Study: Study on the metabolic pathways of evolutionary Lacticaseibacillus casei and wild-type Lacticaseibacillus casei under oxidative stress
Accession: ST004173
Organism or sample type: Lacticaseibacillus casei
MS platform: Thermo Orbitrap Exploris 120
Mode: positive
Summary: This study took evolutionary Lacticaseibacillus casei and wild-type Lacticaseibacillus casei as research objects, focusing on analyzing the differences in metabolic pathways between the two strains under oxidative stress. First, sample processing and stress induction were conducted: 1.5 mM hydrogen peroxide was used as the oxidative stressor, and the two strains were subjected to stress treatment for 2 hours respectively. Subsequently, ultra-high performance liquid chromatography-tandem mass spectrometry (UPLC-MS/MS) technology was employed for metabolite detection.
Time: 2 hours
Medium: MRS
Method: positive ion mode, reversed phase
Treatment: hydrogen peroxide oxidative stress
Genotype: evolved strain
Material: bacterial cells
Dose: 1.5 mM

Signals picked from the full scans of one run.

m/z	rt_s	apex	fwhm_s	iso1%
315.182	179	2.6e6	2	-
528.280	179	2.4e6	3	-
654.813	179	2.2e6	3	-
556.309	179	1.9e6	2	-
744.690	179	1.4e7	2	97
276.156	179	1.3e7	2	12
519.242	179	1.0e7	2	23
213.123	179	5.4e6	2	-
368.175	179	3.6e6	2	25
610.786	179	3.5e6	3	64
600.604	179	2.9e6	2	104
655.307	179	2.8e6	2	60
266.160	179	2.6e6	3	-
487.233	179	2.5e6	3	58
456.232	179	2.4e6	4	69
320.124	179	2.0e6	1	-
630.273	179	1.9e6	4	-
566.295	179	1.9e6	2	-
634.321	180	7.4e6	2	59
710.348	180	4.7e6	2	37
360.213	180	4.6e6	2	-
250.137	180	4.3e6	3	34
281.156	180	3.3e6	2	-
572.267	180	2.8e6	4	-
511.749	180	2.7e6	2	63
833.371	180	2.3e6	3	79
300.202	180	2.3e6	5	-
320.182	180	2.1e6	2	-
266.148	180	1.9e6	1	-
256.177	180	1.8e6	2	-
461.717	180	1.0e7	3	49
611.627	180	5.6e6	2	110
371.229	180	4.1e6	2	-
249.674	180	2.5e6	2	-
922.428	180	2.3e6	3	63
194.139	180	2.3e6	2	-
421.207	180	2.3e6	2	-
784.855	180	2.2e6	3	79
387.170	180	2.2e6	2	53
642.307	180	1.9e6	4	-
522.765	180	1.8e6	1	-
485.359	180	6.1e6	2	30
712.364	180	5.4e6	2	37
756.354	180	5.0e6	2	-
440.236	180	4.5e6	3	61
399.235	180	3.6e6	2	-
219.129	180	3.2e6	2	-
432.209	180	2.7e6	3	-
596.306	180	2.6e6	2	-
684.307	180	2.4e6	2	84
440.252	180	2.4e6	2	-
497.732	180	2.0e6	2	59
102.091	180	1.4e7	2	-
549.246	180	1.2e7	2	89
728.837	180	7.3e6	2	77
338.145	180	7.2e6	2	28
823.364	180	4.2e6	2	75
564.278	180	2.9e6	2	-
308.171	180	2.7e6	3	43
391.195	180	2.7e6	3	-
584.771	180	2.4e6	2	-
438.245	180	2.3e6	2	-
650.978	180	2.2e6	2	114
555.632	180	2.1e6	1	-
265.171	180	2.0e6	2	-
950.944	181	1.3e7	3	111
800.381	181	4.3e6	2	32
378.533	181	3.2e6	2	61
798.860	181	2.9e6	3	105
267.481	181	2.7e6	3	56
414.203	181	2.2e6	3	51
481.246	181	2.0e6	3	60
736.364	181	1.0e7	2	38
634.295	181	8.7e6	2	126
363.711	181	8.1e6	3	39
453.720	181	7.9e6	3	52
433.549	181	6.6e6	3	66
661.826	181	4.0e6	2	49
302.208	181	3.6e6	3	-
538.286	181	3.0e6	2	56
484.744	181	2.9e6	3	50
938.422	181	2.8e6	3	60
906.432	181	2.7e6	2	54
570.290	181	2.3e6	3	38
593.780	181	2.1e6	2	-
540.284	181	2.0e6	2	44
686.836	181	2.0e6	2	87
454.752	181	1.9e6	2	-
343.185	181	1.9e6	2	-
671.983	181	1.8e6	2	84
469.715	181	1.4e7	2	43
285.135	181	1.3e7	2	15
603.281	181	1.2e7	3	30
302.144	181	7.8e6	3	32
368.685	181	5.3e6	2	47
390.693	181	5.3e6	3	-
649.820	181	3.2e6	3	98
811.397	181	3.0e6	2	-
315.695	181	2.3e6	2	-
720.841	181	2.2e6	3	88
324.163	181	2.2e6	2	-
304.177	182	1.2e7	2	16
478.251	182	5.7e6	2	49
242.186	182	5.6e6	2	-
304.151	182	5.2e6	2	-
456.281	182	3.6e6	3	-
756.848	182	2.7e6	2	47
448.202	182	5.6e6	2	45
233.144	182	4.2e6	2	-
420.732	182	3.9e6	2	49
669.322	182	3.8e6	3	37
277.118	182	3.1e6	2	-
359.229	182	2.4e6	2	-
539.743	182	2.3e6	3	74
473.227	182	2.1e6	2	76
568.940	182	2.0e6	2	-
618.325	182	1.4e7	3	36
222.626	182	7.7e6	3	19
783.437	182	6.5e6	2	44
650.288	182	5.3e6	3	32
387.224	182	4.0e6	3	-
435.228	182	3.7e6	2	44
759.369	182	3.6e6	2	92
205.097	182	2.4e6	3	-
357.196	182	2.1e6	2	46
425.209	182	2.1e6	2	-
669.654	182	2.0e6	2	-
612.557	182	1.9e6	1	64
839.889	182	1.9e6	3	107
618.779	182	8.1e6	2	57
911.389	182	7.8e6	2	87
317.682	182	6.9e6	2	32
655.324	182	5.2e6	2	71
508.257	182	4.6e6	3	39
424.172	182	4.3e6	2	-
617.278	182	2.7e6	3	62
455.741	182	2.2e6	2	-
247.640	182	2.0e6	2	-
723.855	182	1.9e6	2	93
338.177	183	6.7e6	3	54
753.845	183	6.2e6	2	82
215.139	183	5.7e6	2	-
631.319	183	4.7e6	2	65
853.454	183	3.6e6	2	46
439.225	183	3.5e6	2	66
505.233	183	2.5e6	2	98
612.808	183	2.4e6	3	-
606.298	183	2.3e6	3	-
668.985	183	2.1e6	2	-
466.733	183	5.5e6	2	39
375.188	183	3.5e6	3	-
378.704	183	3.5e6	2	41
157.097	183	3.1e6	2	-
300.179	183	2.9e6	2	-
530.294	183	2.6e6	2	-
748.356	183	2.4e6	2	61
641.815	183	1.9e6	2	-
195.113	183	1.1e7	2	12
383.720	183	9.6e6	2	45
633.316	183	6.3e6	2	67
565.752	183	6.3e6	2	53
832.402	183	4.8e6	2	80
584.784	183	4.4e6	2	63
575.263	183	3.6e6	3	44
360.688	183	3.2e6	2	34
511.233	183	2.6e6	3	64
533.251	183	2.4e6	1	-
330.203	183	2.3e6	3	-
192.138	183	2.0e6	10	-
657.328	183	2.0e6	2	-
703.851	183	1.9e6	3	83
260.161	184	8.7e6	2	-
253.118	184	4.3e6	2	-
587.284	184	4.3e6	4	54
435.242	184	4.0e6	2	39
545.257	184	3.3e6	3	33
468.234	184	3.1e6	2	47
499.234	184	2.8e6	3	70
695.343	184	1.3e7	2	84
527.283	184	9.3e6	3	26
432.696	184	8.1e6	3	41
214.629	184	6.5e6	2	19
499.257	184	6.0e6	2	49
788.375	184	4.8e6	2	82
598.321	184	4.5e6	2	30
767.370	184	3.8e6	2	73
611.279	184	3.2e6	2	-
466.241	184	2.8e6	2	-
318.202	184	2.6e6	2	-
418.693	184	2.5e6	3	-
462.720	184	2.2e6	3	-
630.310	184	2.0e6	4	-
342.171	184	2.0e6	3	-
498.736	184	1.9e6	2	-
318.166	184	1.4e7	3	14
615.311	184	7.5e6	2	30
785.361	184	7.4e6	2	87
256.851	184	5.3e6	2	-
555.297	184	4.3e6	2	-
441.235	184	3.9e6	2	28
